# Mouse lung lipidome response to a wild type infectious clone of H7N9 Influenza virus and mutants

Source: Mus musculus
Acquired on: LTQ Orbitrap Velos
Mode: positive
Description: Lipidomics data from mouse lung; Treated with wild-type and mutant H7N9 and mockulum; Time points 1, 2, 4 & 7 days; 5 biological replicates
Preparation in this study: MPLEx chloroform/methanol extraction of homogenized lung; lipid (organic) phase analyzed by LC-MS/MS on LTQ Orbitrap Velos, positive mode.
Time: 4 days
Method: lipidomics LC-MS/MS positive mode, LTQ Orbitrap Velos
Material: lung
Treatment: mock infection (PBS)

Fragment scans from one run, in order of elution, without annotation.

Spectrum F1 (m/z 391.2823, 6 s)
279.1298 | 1.000; 148.9967 | 0.906; 113.0856 | 0.344; 167.0688 | 0.229; 261.1406 | 0.132; 373.3544 | 0.045; 259.0713 | 0.020; 279.8820 | 0.020; 345.9323 | 0.015; 347.2200 | 0.013; 168.1253 | 0.011

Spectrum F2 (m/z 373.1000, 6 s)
287.0051 | 1.000; 357.0656 | 0.673; 281.9531 | 0.401; 285.0086 | 0.205; 286.0082 | 0.188; 268.9951 | 0.154; 285.0963 | 0.055; 341.0827 | 0.052; 266.9913 | 0.041; 291.9555 | 0.038; 260.0213 | 0.037; 341.1104 | 0.036; 225.1506 | 0.035; 196.1962 | 0.034; 114.9081 | 0.033

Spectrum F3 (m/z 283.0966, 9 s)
265.1293 | 1.000; 247.2008 | 0.308; 256.0418 | 0.163; 266.0872 | 0.062; 229.1146 | 0.062; 111.0439 | 0.059; 237.2350 | 0.058; 255.1332 | 0.045; 157.0306 | 0.039; 139.0299 | 0.037; 227.2145 | 0.036; 241.2540 | 0.036; 240.0930 | 0.035; 254.0738 | 0.035; 219.1678 | 0.035; 220.2043 | 0.033; 249.1831 | 0.032; 239.2340 | 0.032

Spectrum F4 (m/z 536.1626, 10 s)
299.0605 | 1.000; 281.0499 | 0.780; 149.0442 | 0.589; 415.0347 | 0.450; 344.9744 | 0.233; 359.0272 | 0.167; 167.0546 | 0.142; 221.0833 | 0.117; 223.0624 | 0.104; 341.0168 | 0.094; 239.0935 | 0.054; 326.9637 | 0.051; 147.0650 | 0.036; 225.0421 | 0.029; 503.1062 | 0.024; 355.0674 | 0.017; 283.0334 | 0.015; 399.0062 | 0.010

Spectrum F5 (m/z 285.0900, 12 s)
241.0946 | 1.000; 193.0212 | 0.415; 256.0980 | 0.144; 175.0281 | 0.128; 203.0170 | 0.097; 191.0228 | 0.091; 200.0683 | 0.073; 244.1101 | 0.067; 222.9678 | 0.067; 160.9759 | 0.046; 175.0100 | 0.036; 244.0848 | 0.035; 242.0982 | 0.032; 124.9990 | 0.032; 268.2045 | 0.032; 224.0684 | 0.032; 242.0712 | 0.031; 229.0243 | 0.030

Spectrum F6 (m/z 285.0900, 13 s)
241.0724 | 1.000; 267.1030 | 0.606; 256.1852 | 0.481; 268.2548 | 0.280; 242.1643 | 0.260; 243.1285 | 0.232; 214.1727 | 0.152; 240.2583 | 0.140; 244.1015 | 0.110; 225.0660 | 0.089; 229.0970 | 0.083; 156.1124 | 0.082; 239.2272 | 0.076; 258.1241 | 0.069; 228.1490 | 0.067; 173.0626 | 0.066; 201.0751 | 0.062; 253.2307 | 0.045

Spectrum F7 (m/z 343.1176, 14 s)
326.2759 | 1.000; 300.0883 | 0.793; 325.0392 | 0.633; 298.1558 | 0.491; 299.1783 | 0.421; 231.1673 | 0.368; 309.1922 | 0.337; 243.0968 | 0.274; 240.1897 | 0.246; 257.1163 | 0.225; 283.1015 | 0.220; 311.0797 | 0.196; 119.0374 | 0.150; 297.1707 | 0.148; 273.1414 | 0.147; 256.0868 | 0.145; 272.3258 | 0.138; 268.2025 | 0.130

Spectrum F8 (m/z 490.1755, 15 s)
472.3249 | 1.000; 473.2794 | 0.565; 463.1094 | 0.540; 445.3105 | 0.379; 447.2258 | 0.329; 427.0889 | 0.315; 446.3248 | 0.312; 419.1190 | 0.280; 409.3052 | 0.270; 460.2416 | 0.194; 482.2171 | 0.188; 335.0836 | 0.176; 474.1360 | 0.172; 392.2679 | 0.159; 378.1024 | 0.155; 255.1248 | 0.153; 373.3530 | 0.146; 432.1838 | 0.131

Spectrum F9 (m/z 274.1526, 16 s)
274.1525 | 1.000; 230.1025 | 0.610; 203.0316 | 0.584; 231.1099 | 0.420; 214.0638 | 0.373; 190.0841 | 0.260; 187.0605 | 0.135; 214.0820 | 0.122; 201.0161 | 0.077; 189.0762 | 0.070; 188.0685 | 0.055; 217.0821 | 0.038; 160.0171 | 0.034; 207.0867 | 0.033; 221.0657 | 0.032; 206.0787 | 0.032; 188.0483 | 0.031; 187.0401 | 0.025

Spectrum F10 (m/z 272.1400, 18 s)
212.0681 | 1.000; 229.0949 | 0.895; 272.1372 | 0.408; 228.0870 | 0.273; 186.0527 | 0.080; 158.0215 | 0.056; 185.0450 | 0.052; 188.0684 | 0.028; 238.0837 | 0.023; 142.0026 | 0.015; 151.0285 | 0.015; 184.0370 | 0.013; 229.0393 | 0.012; 144.0183 | 0.012

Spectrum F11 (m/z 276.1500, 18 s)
205.0269 | 1.000; 276.1463 | 0.373; 232.0978 | 0.143; 233.1054 | 0.131; 216.0790 | 0.104; 203.0112 | 0.083; 192.0795 | 0.047; 233.0582 | 0.036; 189.0558 | 0.026; 206.0794 | 0.013; 191.0714 | 0.012; 188.0482 | 0.012; 190.0638 | 0.011

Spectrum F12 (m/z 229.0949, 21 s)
159.0060 | 1.000; 185.0453 | 0.761; 144.0188 | 0.436; 187.0369 | 0.375; 154.0032 | 0.338; 140.9954 | 0.278; 212.0686 | 0.233; 197.0326 | 0.227; 162.0293 | 0.225; 169.0265 | 0.211; 229.0958 | 0.204; 176.0085 | 0.116; 172.0251 | 0.104; 188.0686 | 0.102; 160.0375 | 0.098; 139.9877 | 0.095; 195.0171 | 0.067; 186.0533 | 0.063

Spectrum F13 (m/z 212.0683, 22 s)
212.0682 | 1.000; 184.0372 | 0.154; 169.0263 | 0.107; 140.9956 | 0.083; 167.9899 | 0.075; 158.0216 | 0.060; 159.0058 | 0.054; 210.0526 | 0.044; 143.0108 | 0.040; 170.0340 | 0.037; 171.0166 | 0.036; 142.0028 | 0.034; 197.0448 | 0.032; 171.0420 | 0.031; 151.0110 | 0.027; 125.9794 | 0.026; 152.0189 | 0.023; 157.0262 | 0.021

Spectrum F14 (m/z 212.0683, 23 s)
194.0974 | 1.000; 151.9698 | 0.698; 195.1330 | 0.529; 184.0846 | 0.291; 168.1370 | 0.277; 197.0235 | 0.126; 166.1781 | 0.108; 177.1948 | 0.087; 110.1496 | 0.082; 193.1498 | 0.072; 171.1118 | 0.069; 97.1312 | 0.069; 123.8364 | 0.062; 185.1715 | 0.061; 155.0326 | 0.060; 156.1089 | 0.053; 181.2004 | 0.053; 169.1075 | 0.053

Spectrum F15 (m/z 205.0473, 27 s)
163.9293 | 1.000; 161.0736 | 0.266; 186.9887 | 0.260; 188.1230 | 0.230; 177.0450 | 0.131; 133.1349 | 0.117; 145.0416 | 0.105; 148.9769 | 0.073; 182.0541 | 0.058; 135.0826 | 0.056; 162.1470 | 0.051; 121.0494 | 0.048; 202.0179 | 0.038; 169.1635 | 0.036; 99.0746 | 0.035; 113.1043 | 0.034; 119.1576 | 0.032; 109.1350 | 0.032

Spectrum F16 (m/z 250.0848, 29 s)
207.0385 | 1.000; 206.0245 | 0.478; 232.1811 | 0.216; 233.2327 | 0.079; 205.1063 | 0.078; 190.1253 | 0.053; 186.9932 | 0.031; 209.0115 | 0.030; 222.2038 | 0.028; 223.1188 | 0.028; 111.0760 | 0.028; 177.1044 | 0.024; 163.1897 | 0.019; 162.0873 | 0.018; 110.0707 | 0.018; 136.1499 | 0.017; 134.1533 | 0.017; 179.1173 | 0.016

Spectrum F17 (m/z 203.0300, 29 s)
203.0321 | 1.000; 201.0161 | 0.489; 142.1586 | 0.353; 159.0421 | 0.265; 161.0213 | 0.239; 159.0058 | 0.209; 159.0219 | 0.195; 171.0168 | 0.156; 144.0186 | 0.135; 157.0264 | 0.125; 143.9985 | 0.116; 143.0108 | 0.105; 161.0011 | 0.099; 162.0090 | 0.076; 186.0203 | 0.073; 162.0290 | 0.072; 142.0030 | 0.068; 140.9953 | 0.065

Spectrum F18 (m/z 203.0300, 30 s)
161.9134 | 1.000; 142.0762 | 0.167; 159.1090 | 0.103; 185.1169 | 0.098; 114.0923 | 0.097; 142.9512 | 0.087; 157.0971 | 0.044; 184.1898 | 0.043; 186.1090 | 0.034; 160.0412 | 0.032; 141.1296 | 0.027; 180.0117 | 0.026; 175.1925 | 0.025; 146.0276 | 0.025; 116.1250 | 0.024; 158.0781 | 0.021; 147.0343 | 0.021; 173.1148 | 0.018

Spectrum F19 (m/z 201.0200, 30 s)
157.0264 | 1.000; 159.9694 | 0.704; 142.0030 | 0.456; 159.0057 | 0.369; 160.0134 | 0.283; 177.9799 | 0.217; 185.0323 | 0.134; 173.9926 | 0.123; 175.0368 | 0.116; 170.0091 | 0.113; 140.9952 | 0.094; 125.9718 | 0.091; 118.9669 | 0.081; 139.9873 | 0.075; 100.9564 | 0.045; 133.9903 | 0.039; 115.9800 | 0.034; 136.9535 | 0.024

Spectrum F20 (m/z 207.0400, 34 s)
189.2123 | 1.000; 178.9868 | 0.270; 190.1880 | 0.242; 161.1299 | 0.218; 163.0475 | 0.172; 166.0359 | 0.152; 149.1344 | 0.137; 123.0399 | 0.118; 125.1589 | 0.108; 147.1726 | 0.107; 164.0784 | 0.105; 182.0972 | 0.101; 186.0244 | 0.098; 150.1355 | 0.088; 121.0609 | 0.084; 151.1870 | 0.081; 188.2164 | 0.069; 144.9716 | 0.056

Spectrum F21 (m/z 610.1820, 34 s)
355.0682 | 1.000; 285.0085 | 0.297; 221.0833 | 0.278; 299.0603 | 0.185; 149.0441 | 0.157; 281.0497 | 0.142; 239.0937 | 0.135; 400.9829 | 0.117; 415.0349 | 0.107; 418.9930 | 0.074; 344.9743 | 0.058; 425.3247 | 0.043; 266.9984 | 0.035; 167.0542 | 0.034; 225.0426 | 0.018; 489.0551 | 0.016; 373.0775 | 0.015; 268.9785 | 0.015

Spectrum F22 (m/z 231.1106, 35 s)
187.0604 | 1.000; 231.1104 | 0.634; 146.0342 | 0.283; 214.0837 | 0.279; 161.0010 | 0.160; 187.0405 | 0.160; 164.0446 | 0.124; 190.0840 | 0.111; 178.0239 | 0.100; 143.0108 | 0.088; 229.0468 | 0.068; 160.0371 | 0.064; 161.0212 | 0.062; 174.0415 | 0.062; 189.0322 | 0.057; 188.0684 | 0.056; 162.0527 | 0.054; 199.0276 | 0.051

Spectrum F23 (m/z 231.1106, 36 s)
214.0481 | 1.000; 187.0305 | 0.609; 190.0262 | 0.491; 174.1251 | 0.191; 213.0925 | 0.148; 188.1086 | 0.090; 171.0146 | 0.059; 204.1758 | 0.053; 203.2252 | 0.053; 162.0768 | 0.041; 158.9715 | 0.040; 173.2062 | 0.037; 189.0950 | 0.034; 214.9998 | 0.033; 199.1459 | 0.026; 159.9582 | 0.022; 195.1972 | 0.022; 209.0976 | 0.021

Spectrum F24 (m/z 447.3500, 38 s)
431.0952 | 1.000; 289.1443 | 0.384; 141.0665 | 0.270; 307.1897 | 0.185; 430.1416 | 0.057; 431.9076 | 0.054; 149.0469 | 0.053; 387.0233 | 0.045; 429.1057 | 0.045; 411.4756 | 0.039; 388.0024 | 0.034; 384.3311 | 0.032; 358.9610 | 0.030; 343.0988 | 0.029; 389.0908 | 0.027; 167.0259 | 0.021; 406.7520 | 0.018; 207.0629 | 0.017

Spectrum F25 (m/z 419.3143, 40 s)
275.0564 | 1.000; 127.0544 | 0.706; 401.1857 | 0.254; 293.1199 | 0.252; 148.9069 | 0.135; 359.1465 | 0.132; 402.1236 | 0.102; 375.6636 | 0.063; 373.3031 | 0.062; 276.0671 | 0.059; 374.1642 | 0.057; 246.0654 | 0.051; 356.3107 | 0.049; 360.0520 | 0.040; 337.2320 | 0.039; 238.9863 | 0.037; 377.1680 | 0.036; 390.0542 | 0.035

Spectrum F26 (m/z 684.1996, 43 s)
359.0271 | 1.000; 341.0161 | 0.591; 355.0682 | 0.579; 221.0830 | 0.335; 429.0866 | 0.294; 225.0416 | 0.292; 149.0442 | 0.249; 285.0084 | 0.236; 239.0942 | 0.152; 299.0606 | 0.152; 281.0494 | 0.107; 400.9839 | 0.098; 418.9933 | 0.087; 167.0550 | 0.061; 223.0622 | 0.051; 266.9992 | 0.039; 475.0043 | 0.037; 218.8540 | 0.023

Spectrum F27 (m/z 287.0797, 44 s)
177.0668 | 1.000; 205.0473 | 0.295; 227.0792 | 0.080; 227.0292 | 0.070; 97.0047 | 0.037; 225.0135 | 0.035; 259.9695 | 0.025; 111.0205 | 0.020; 99.0802 | 0.019; 201.0159 | 0.018; 244.9986 | 0.016; 135.0201 | 0.016; 111.0889 | 0.013; 160.9758 | 0.013; 98.9840 | 0.010

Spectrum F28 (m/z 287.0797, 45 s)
177.0605 | 1.000; 226.9662 | 0.937; 204.9511 | 0.802; 270.1035 | 0.397; 269.1515 | 0.323; 245.9205 | 0.182; 244.9676 | 0.103; 257.3193 | 0.076; 242.0534 | 0.072; 230.9936 | 0.067; 243.2525 | 0.064; 250.9478 | 0.063; 252.1895 | 0.051; 186.9727 | 0.051; 244.1115 | 0.048; 222.9901 | 0.043; 241.1300 | 0.042; 213.2449 | 0.041

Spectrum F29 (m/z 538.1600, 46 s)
301.0576 | 1.000; 299.0606 | 0.986; 149.0442 | 0.971; 417.0327 | 0.733; 283.0470 | 0.718; 281.0501 | 0.623; 300.0611 | 0.410; 346.9726 | 0.321; 282.0508 | 0.300; 167.0546 | 0.250; 151.0409 | 0.232; 361.0247 | 0.229; 344.9746 | 0.160; 415.0345 | 0.148; 343.0149 | 0.124; 223.0626 | 0.122; 221.0836 | 0.114; 416.0366 | 0.106

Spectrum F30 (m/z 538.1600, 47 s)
521.1306 | 1.000; 505.0944 | 0.447; 281.1021 | 0.117; 283.0796 | 0.106; 520.2830 | 0.104; 282.0400 | 0.056; 517.5276 | 0.014; 478.1300 | 0.013; 505.9515 | 0.011; 440.3237 | 0.010; 433.1118 | 0.010

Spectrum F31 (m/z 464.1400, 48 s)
447.1230 | 1.000; 446.1758 | 0.149; 419.2715 | 0.147; 401.3124 | 0.026; 418.4184 | 0.024; 404.0767 | 0.023; 448.0568 | 0.021; 383.2964 | 0.020; 171.1556 | 0.019; 420.2145 | 0.018; 422.1857 | 0.018; 276.1791 | 0.017; 405.9417 | 0.014; 382.1275 | 0.012; 330.9993 | 0.011; 402.0436 | 0.011; 421.2762 | 0.011; 433.9669 | 0.011

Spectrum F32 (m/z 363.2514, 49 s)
247.1151 | 1.000; 99.0884 | 0.417; 345.1309 | 0.362; 265.1586 | 0.304; 205.0606 | 0.224; 149.0504 | 0.216; 346.0465 | 0.118; 317.7914 | 0.109; 319.0938 | 0.102; 322.0517 | 0.073; 304.9576 | 0.053; 300.2932 | 0.047; 344.0311 | 0.044; 303.1450 | 0.043; 246.1414 | 0.043; 303.8620 | 0.040; 341.1672 | 0.032; 233.2204 | 0.031

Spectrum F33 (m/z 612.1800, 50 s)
357.0662 | 1.000; 355.0685 | 0.688; 356.0688 | 0.341; 221.0834 | 0.300; 285.0083 | 0.255; 149.0441 | 0.202; 287.0051 | 0.201; 299.0608 | 0.160; 301.0580 | 0.154; 239.0935 | 0.137; 402.9814 | 0.120; 281.0504 | 0.117; 223.0800 | 0.115; 417.0309 | 0.110; 286.0081 | 0.091; 420.9900 | 0.087; 300.0635 | 0.073; 167.0542 | 0.071

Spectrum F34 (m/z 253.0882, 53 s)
235.1440 | 1.000; 217.1723 | 0.294; 208.9370 | 0.221; 195.0443 | 0.145; 236.0640 | 0.110; 151.1136 | 0.099; 207.2050 | 0.089; 182.0740 | 0.085; 197.1449 | 0.085; 97.1099 | 0.085; 211.9370 | 0.063; 193.1537 | 0.057; 137.1484 | 0.056; 211.1455 | 0.055; 177.0157 | 0.053; 125.1511 | 0.046; 209.9647 | 0.043; 176.0336 | 0.041

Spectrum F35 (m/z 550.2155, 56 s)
221.0835 | 1.000; 225.0420 | 0.922; 149.0443 | 0.642; 299.0609 | 0.448; 239.0942 | 0.396; 281.0497 | 0.254; 167.0548 | 0.136; 285.0078 | 0.078; 205.8289 | 0.065; 241.7337 | 0.059; 111.0754 | 0.056; 406.0985 | 0.055; 488.4261 | 0.053; 96.1033 | 0.052; 382.1534 | 0.050; 110.8690 | 0.049; 199.2503 | 0.047

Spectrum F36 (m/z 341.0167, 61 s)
341.0165 | 1.000; 324.9849 | 0.526; 318.8574 | 0.041; 271.9261 | 0.033

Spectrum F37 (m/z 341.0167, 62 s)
323.0792 | 1.000; 281.1295 | 0.638; 324.1563 | 0.458; 325.0919 | 0.426; 297.1492 | 0.342; 285.1931 | 0.205; 265.2737 | 0.193; 229.2758 | 0.173; 255.2086 | 0.169; 296.1688 | 0.162; 280.3120 | 0.161; 281.9630 | 0.158; 253.0808 | 0.153; 305.3114 | 0.144; 295.0719 | 0.141; 310.1658 | 0.140; 312.0339 | 0.114; 313.2704 | 0.114

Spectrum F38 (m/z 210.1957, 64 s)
165.1429 | 1.000; 149.9392 | 0.842; 192.2029 | 0.391; 139.1099 | 0.355; 167.1859 | 0.183; 182.1653 | 0.130; 166.1210 | 0.116; 150.8997 | 0.112; 168.0094 | 0.054; 137.1775 | 0.045; 152.0638 | 0.041; 163.1942 | 0.033; 169.9187 | 0.029; 72.0899 | 0.028; 127.0214 | 0.025; 183.1080 | 0.019; 114.1019 | 0.014

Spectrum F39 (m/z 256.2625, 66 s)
238.2066 | 1.000; 214.9678 | 0.230; 220.2368 | 0.219; 196.1382 | 0.150; 239.1251 | 0.102; 228.1268 | 0.097; 143.1866 | 0.066; 229.2471 | 0.052; 211.2155 | 0.052; 192.8866 | 0.041; 221.2500 | 0.039; 211.9770 | 0.039; 210.1730 | 0.039; 215.9113 | 0.034; 72.0634 | 0.033; 197.1386 | 0.032; 116.0146 | 0.032; 135.0990 | 0.031

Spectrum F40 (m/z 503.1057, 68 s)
281.0477 | 1.000; 414.9904 | 0.530; 485.1703 | 0.483; 457.5503 | 0.319; 440.2408 | 0.274; 443.2386 | 0.255; 485.9984 | 0.246; 459.9317 | 0.176; 462.2644 | 0.172; 493.8911 | 0.172; 221.0045 | 0.163; 467.7954 | 0.157; 340.8965 | 0.149; 459.0065 | 0.149; 442.3449 | 0.115; 349.1947 | 0.114; 309.0975 | 0.103; 447.2797 | 0.100

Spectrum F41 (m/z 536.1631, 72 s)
299.0607 | 1.000; 281.0501 | 0.735; 149.0443 | 0.554; 415.0350 | 0.474; 344.9752 | 0.249; 359.0273 | 0.155; 167.0548 | 0.129; 221.0834 | 0.113; 223.0625 | 0.109; 341.0167 | 0.085; 326.9640 | 0.054; 239.0940 | 0.052; 225.0422 | 0.044; 147.0651 | 0.031; 355.0677 | 0.026; 503.1055 | 0.025; 283.0296 | 0.013; 297.0817 | 0.013

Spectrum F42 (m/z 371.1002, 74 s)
195.0349 | 1.000; 285.0082 | 0.708; 116.9675 | 0.456; 355.0681 | 0.099; 266.9969 | 0.098; 111.0435 | 0.073; 299.0605 | 0.054; 281.0489 | 0.052; 149.0438 | 0.046; 310.9934 | 0.042; 268.9483 | 0.041; 129.0546 | 0.039; 268.9768 | 0.034; 118.9832 | 0.031; 184.8550 | 0.025; 101.0601 | 0.025; 192.8954 | 0.021; 130.8452 | 0.015

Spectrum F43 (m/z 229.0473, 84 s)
211.0494 | 1.000; 212.0949 | 0.691; 156.9654 | 0.638; 188.1206 | 0.526; 197.1169 | 0.375; 185.1652 | 0.365; 155.0940 | 0.210; 183.0422 | 0.144; 193.1145 | 0.129; 112.9956 | 0.113; 201.0777 | 0.113; 172.0581 | 0.110; 192.2404 | 0.086; 153.1185 | 0.078; 104.9918 | 0.061; 212.7764 | 0.060; 96.0150 | 0.059; 170.0803 | 0.057

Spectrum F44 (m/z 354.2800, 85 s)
103.0751 | 1.000; 285.0086 | 0.797; 266.9981 | 0.100; 163.1328 | 0.048; 119.0700 | 0.041; 268.9772 | 0.034; 339.0325 | 0.020; 175.1320 | 0.017; 283.0365 | 0.017; 135.0521 | 0.015; 132.0119 | 0.013; 126.9874 | 0.013; 159.1519 | 0.011; 212.9036 | 0.011; 324.7491 | 0.011; 94.8687 | 0.011; 119.0564 | 0.011

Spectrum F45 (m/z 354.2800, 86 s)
103.0292 | 1.000; 175.0811 | 0.601; 337.1894 | 0.511; 267.0080 | 0.349; 336.2022 | 0.300; 309.3097 | 0.123; 283.0021 | 0.097; 294.0320 | 0.054; 318.0676 | 0.053; 311.0567 | 0.037; 291.1597 | 0.035; 255.1390 | 0.029; 274.1941 | 0.028; 312.8063 | 0.026; 313.8670 | 0.024; 339.1231 | 0.022; 341.2572 | 0.021; 262.1653 | 0.021

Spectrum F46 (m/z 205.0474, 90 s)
163.9864 | 1.000; 187.1489 | 0.477; 149.0292 | 0.203; 133.1672 | 0.154; 121.0981 | 0.124; 144.9102 | 0.123; 73.0973 | 0.077; 109.0415 | 0.076; 175.0579 | 0.062; 163.0689 | 0.058; 191.1534 | 0.058; 135.0166 | 0.047; 161.1947 | 0.034

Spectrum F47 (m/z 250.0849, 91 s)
207.0468 | 1.000; 206.0530 | 0.472; 232.0836 | 0.174; 205.2151 | 0.130; 207.9772 | 0.120; 233.1378 | 0.119; 178.8981 | 0.104; 193.1768 | 0.101; 177.0328 | 0.091; 165.0796 | 0.082; 209.2096 | 0.078; 136.0694 | 0.076; 190.0695 | 0.040; 220.1643 | 0.040; 179.9720 | 0.038; 215.0772 | 0.038; 194.8027 | 0.036; 122.0848 | 0.030

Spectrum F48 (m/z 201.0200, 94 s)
157.0263 | 1.000; 159.9694 | 0.923; 142.0030 | 0.453; 159.0056 | 0.346; 160.0133 | 0.290; 177.9799 | 0.280; 185.0324 | 0.135; 173.9923 | 0.119; 118.9670 | 0.115; 170.0089 | 0.103; 175.0368 | 0.101; 125.9715 | 0.084; 140.9949 | 0.079; 139.9873 | 0.062; 100.9566 | 0.056; 115.9798 | 0.052; 133.9903 | 0.043; 114.1148 | 0.035

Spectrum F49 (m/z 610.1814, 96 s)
355.0682 | 1.000; 285.0084 | 0.332; 221.0831 | 0.273; 299.0603 | 0.203; 149.0442 | 0.160; 239.0938 | 0.156; 281.0498 | 0.150; 400.9827 | 0.118; 415.0347 | 0.092; 418.9936 | 0.065; 344.9746 | 0.059; 266.9973 | 0.045; 167.0545 | 0.042; 425.3232 | 0.041; 225.0420 | 0.033; 373.0817 | 0.024; 268.9797 | 0.012; 489.0489 | 0.012

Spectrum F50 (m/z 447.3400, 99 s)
431.0807 | 1.000; 289.0516 | 0.468; 141.0766 | 0.295; 307.1023 | 0.128; 430.1224 | 0.105; 99.1215 | 0.071; 429.2445 | 0.051; 148.9962 | 0.042; 343.1893 | 0.040; 384.3168 | 0.032; 402.4021 | 0.031; 293.1892 | 0.024; 386.8326 | 0.021; 341.9997 | 0.021; 406.9178 | 0.019; 401.1167 | 0.017; 385.0875 | 0.015; 389.0229 | 0.015

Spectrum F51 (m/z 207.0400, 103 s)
189.2236 | 1.000; 166.0454 | 0.193; 147.1298 | 0.187; 179.1676 | 0.169; 161.1501 | 0.103; 81.1000 | 0.079; 133.0730 | 0.078; 148.1777 | 0.073; 163.1012 | 0.058; 149.1663 | 0.054; 139.1189 | 0.036; 157.1297 | 0.029

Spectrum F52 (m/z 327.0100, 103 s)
98.9839 | 1.000; 174.9914 | 0.311; 250.9988 | 0.067; 240.9858 | 0.029; 233.0361 | 0.019; 283.0353 | 0.019; 212.7801 | 0.014; 295.8605 | 0.013; 201.9546 | 0.012; 309.2231 | 0.012; 234.1580 | 0.012; 228.0665 | 0.011; 164.8828 | 0.011

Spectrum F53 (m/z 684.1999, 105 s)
359.0269 | 1.000; 341.0162 | 0.551; 355.0681 | 0.517; 221.0831 | 0.318; 429.0858 | 0.307; 225.0416 | 0.249; 149.0441 | 0.247; 285.0085 | 0.181; 299.0607 | 0.155; 239.0932 | 0.150; 281.0499 | 0.116; 400.9801 | 0.074; 167.0546 | 0.066; 418.9927 | 0.060; 223.0633 | 0.045; 474.9999 | 0.037; 295.1011 | 0.021; 375.1385 | 0.019

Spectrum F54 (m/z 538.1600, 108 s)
301.0574 | 1.000; 299.0602 | 0.892; 149.0441 | 0.878; 417.0328 | 0.732; 283.0469 | 0.651; 281.0497 | 0.639; 346.9723 | 0.357; 300.0605 | 0.343; 282.0501 | 0.278; 167.0545 | 0.251; 151.0406 | 0.229; 361.0235 | 0.183; 416.0354 | 0.146; 150.0430 | 0.125; 223.0624 | 0.124; 344.9720 | 0.121; 221.0830 | 0.106; 343.0133 | 0.098

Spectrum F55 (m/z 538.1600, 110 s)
521.1545 | 1.000; 505.0609 | 0.409; 282.9955 | 0.163; 520.3231 | 0.111; 281.0410 | 0.096; 282.0010 | 0.061; 521.9901 | 0.015; 433.3823 | 0.014

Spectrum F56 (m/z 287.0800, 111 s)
176.9854 | 1.000; 269.1118 | 0.268; 227.0568 | 0.207; 270.1107 | 0.166; 205.0222 | 0.094; 231.1314 | 0.085; 242.1012 | 0.058; 245.0904 | 0.051; 80.9346 | 0.038; 259.1098 | 0.038; 174.9655 | 0.035; 243.0369 | 0.033; 143.1508 | 0.030; 241.1370 | 0.030; 160.9389 | 0.027; 245.9241 | 0.023; 214.1019 | 0.020; 185.1331 | 0.019

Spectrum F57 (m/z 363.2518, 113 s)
247.0988 | 1.000; 345.0600 | 0.319; 148.9798 | 0.245; 265.1171 | 0.206; 346.1366 | 0.096; 318.0148 | 0.083; 303.2501 | 0.043; 327.2729 | 0.038; 205.0776 | 0.037; 304.0461 | 0.029; 332.8402 | 0.021; 320.0071 | 0.020; 319.0982 | 0.018; 301.0223 | 0.016; 221.1394 | 0.015; 321.8996 | 0.014; 305.1266 | 0.013; 329.1035 | 0.012

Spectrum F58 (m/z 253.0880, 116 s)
235.0785 | 1.000; 217.1351 | 0.306; 195.0437 | 0.181; 197.1294 | 0.140; 207.1466 | 0.126; 174.8689 | 0.083; 192.9618 | 0.082; 210.9678 | 0.075; 182.2185 | 0.069; 211.8317 | 0.054; 210.0363 | 0.049; 226.2138 | 0.045; 141.0189 | 0.040; 140.1357 | 0.038; 225.1580 | 0.038; 208.0906 | 0.038; 177.1381 | 0.035; 189.1976 | 0.033

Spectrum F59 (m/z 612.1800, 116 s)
357.0663 | 1.000; 355.0686 | 0.674; 356.0693 | 0.423; 285.0089 | 0.330; 221.0833 | 0.315; 149.0442 | 0.246; 287.0058 | 0.177; 299.0601 | 0.154; 239.0932 | 0.147; 402.9807 | 0.131; 301.0574 | 0.130; 223.0804 | 0.127; 281.0492 | 0.122; 286.0078 | 0.120; 417.0329 | 0.111; 420.9933 | 0.104; 222.0817 | 0.083; 167.0546 | 0.062

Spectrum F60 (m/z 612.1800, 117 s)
357.0291 | 1.000; 355.0503 | 0.536; 356.0461 | 0.374; 595.1240 | 0.107; 594.1529 | 0.085; 283.0613 | 0.070; 579.2629 | 0.068; 221.0505 | 0.046; 281.0759 | 0.044; 549.3051 | 0.042; 417.1123 | 0.031; 373.1320 | 0.031; 372.2218 | 0.031; 371.1143 | 0.027; 427.4186 | 0.027; 577.0255 | 0.024; 567.2228 | 0.023; 568.1307 | 0.022

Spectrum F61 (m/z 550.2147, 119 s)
221.0835 | 1.000; 225.0422 | 0.652; 239.0945 | 0.601; 149.0443 | 0.525; 299.0613 | 0.310; 281.0498 | 0.283; 295.1024 | 0.241; 167.0542 | 0.127; 369.1169 | 0.111; 355.0670 | 0.089; 90.9587 | 0.055; 218.8846 | 0.047; 538.1352 | 0.047; 105.8491 | 0.046; 139.1165 | 0.046

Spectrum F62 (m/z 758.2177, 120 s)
299.0600 | 1.000; 149.0440 | 0.850; 281.0496 | 0.710; 359.0259 | 0.588; 341.0169 | 0.445; 225.0410 | 0.434; 344.9747 | 0.379; 221.0833 | 0.378; 285.0076 | 0.260; 355.0682 | 0.195; 415.0359 | 0.188; 167.0546 | 0.186; 239.0946 | 0.148; 582.7274 | 0.089; 460.9489 | 0.087; 327.7708 | 0.073; 614.9469 | 0.072; 482.2197 | 0.065

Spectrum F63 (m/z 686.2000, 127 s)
431.1716 | 1.000; 429.1305 | 0.404; 430.0970 | 0.306; 355.1237 | 0.151; 343.0912 | 0.122; 668.0754 | 0.077; 341.0959 | 0.072; 357.1754 | 0.063; 371.1231 | 0.045; 642.3710 | 0.040; 432.1470 | 0.035; 295.1558 | 0.032; 356.1240 | 0.031; 297.0458 | 0.029; 669.2742 | 0.029; 281.1348 | 0.029; 343.7021 | 0.027; 602.0278 | 0.025

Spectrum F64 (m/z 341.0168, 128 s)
323.2658 | 1.000; 304.9805 | 0.673; 281.2010 | 0.669; 285.2885 | 0.401; 299.2834 | 0.320; 332.3288 | 0.288; 257.2403 | 0.266; 169.0208 | 0.252; 299.9648 | 0.247; 295.2479 | 0.230; 300.9005 | 0.225; 220.0345 | 0.199; 147.1553 | 0.197; 297.0568 | 0.194; 325.0752 | 0.185; 324.3796 | 0.173; 298.0560 | 0.165; 179.1614 | 0.163

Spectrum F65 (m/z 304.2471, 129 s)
287.1183 | 1.000; 233.1749 | 0.405; 286.1045 | 0.363; 260.1218 | 0.299; 259.2953 | 0.258; 287.9737 | 0.209; 113.0952 | 0.168; 241.1555 | 0.155; 204.1748 | 0.147; 244.1089 | 0.134; 245.0308 | 0.132; 144.0535 | 0.119; 127.1128 | 0.109; 258.2340 | 0.109; 139.1482 | 0.096; 219.1797 | 0.093; 268.0208 | 0.093; 245.9447 | 0.087

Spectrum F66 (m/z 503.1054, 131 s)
281.0654 | 1.000; 440.0038 | 0.627; 414.9984 | 0.362; 458.7516 | 0.221; 484.7592 | 0.206; 457.8447 | 0.194; 486.3443 | 0.170; 341.0463 | 0.166; 422.1944 | 0.136; 485.4510 | 0.125; 316.8933 | 0.110; 467.2027 | 0.108; 429.1266 | 0.102; 398.8847 | 0.091; 380.0799 | 0.088; 372.1221 | 0.077; 239.1206 | 0.077; 359.1617 | 0.073

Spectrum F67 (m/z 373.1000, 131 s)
357.0659 | 1.000; 287.0053 | 0.548; 187.0947 | 0.125; 285.0087 | 0.107; 268.9930 | 0.084; 286.0096 | 0.081; 152.9937 | 0.078; 265.0231 | 0.052; 266.9698 | 0.051; 197.1601 | 0.048; 247.7519 | 0.048; 350.2995 | 0.047; 157.1055 | 0.046; 247.7665 | 0.045

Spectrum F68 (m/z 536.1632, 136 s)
299.0607 | 1.000; 281.0501 | 0.701; 149.0443 | 0.536; 415.0350 | 0.421; 344.9750 | 0.245; 359.0272 | 0.159; 167.0547 | 0.141; 221.0835 | 0.114; 341.0169 | 0.094; 223.0626 | 0.086; 239.0935 | 0.068; 225.0421 | 0.040; 326.9650 | 0.037; 355.0692 | 0.026; 147.0653 | 0.025; 503.1043 | 0.023; 476.8708 | 0.016; 297.0823 | 0.014

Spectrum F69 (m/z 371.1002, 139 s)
195.0349 | 1.000; 285.0082 | 0.659; 116.9676 | 0.467; 266.9973 | 0.091; 268.9490 | 0.068; 355.0682 | 0.066; 299.0603 | 0.062; 281.0495 | 0.046; 149.0446 | 0.045; 268.9756 | 0.036; 310.9965 | 0.036; 111.0435 | 0.031; 101.0594 | 0.029; 118.9831 | 0.028; 184.8544 | 0.028; 159.0150 | 0.023; 192.8971 | 0.022; 129.0542 | 0.019

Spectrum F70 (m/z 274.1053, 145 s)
203.0314 | 1.000; 201.0158 | 0.153; 274.1045 | 0.120; 214.0836 | 0.076; 231.0629 | 0.038; 98.9749 | 0.033; 214.0658 | 0.016; 159.0417 | 0.015; 159.0059 | 0.015; 186.0519 | 0.013; 196.1114 | 0.012; 116.9676 | 0.011

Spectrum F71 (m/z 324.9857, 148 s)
307.2540 | 1.000; 279.1726 | 0.218; 279.9960 | 0.139; 308.2041 | 0.115; 265.1693 | 0.098; 283.1983 | 0.095; 306.3448 | 0.088; 267.1139 | 0.078; 263.1937 | 0.069; 280.9680 | 0.060; 193.2231 | 0.056; 293.8581 | 0.053; 269.2300 | 0.050; 284.0612 | 0.050; 240.1159 | 0.048; 244.9521 | 0.047; 197.1113 | 0.042; 252.2247 | 0.035

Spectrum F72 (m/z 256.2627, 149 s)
238.1936 | 1.000; 239.1374 | 0.450; 220.2566 | 0.340; 215.8588 | 0.268; 196.2324 | 0.078; 185.0096 | 0.065; 211.2481 | 0.062; 221.2083 | 0.061; 193.2473 | 0.060; 202.1257 | 0.058; 198.1209 | 0.053; 199.2045 | 0.052; 139.1635 | 0.051; 213.0661 | 0.050; 183.0488 | 0.045; 95.0953 | 0.043; 140.8603 | 0.043; 235.2083 | 0.043

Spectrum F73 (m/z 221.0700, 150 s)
203.2609 | 1.000; 161.1615 | 0.677; 180.0134 | 0.282; 179.1238 | 0.269; 176.0371 | 0.257; 162.0305 | 0.183; 204.2180 | 0.183; 163.1258 | 0.122; 111.0772 | 0.060; 159.1269 | 0.059; 185.1532 | 0.057; 95.0876 | 0.037; 107.0819 | 0.035; 178.0786 | 0.035; 193.0594 | 0.017; 135.0282 | 0.017

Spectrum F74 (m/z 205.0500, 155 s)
163.9887 | 1.000; 187.0578 | 0.365; 188.1820 | 0.343; 173.0033 | 0.159; 161.0048 | 0.104; 145.0172 | 0.077; 147.1228 | 0.063; 107.1222 | 0.056; 85.0207 | 0.054; 149.0498 | 0.053; 177.0071 | 0.052; 182.0005 | 0.027
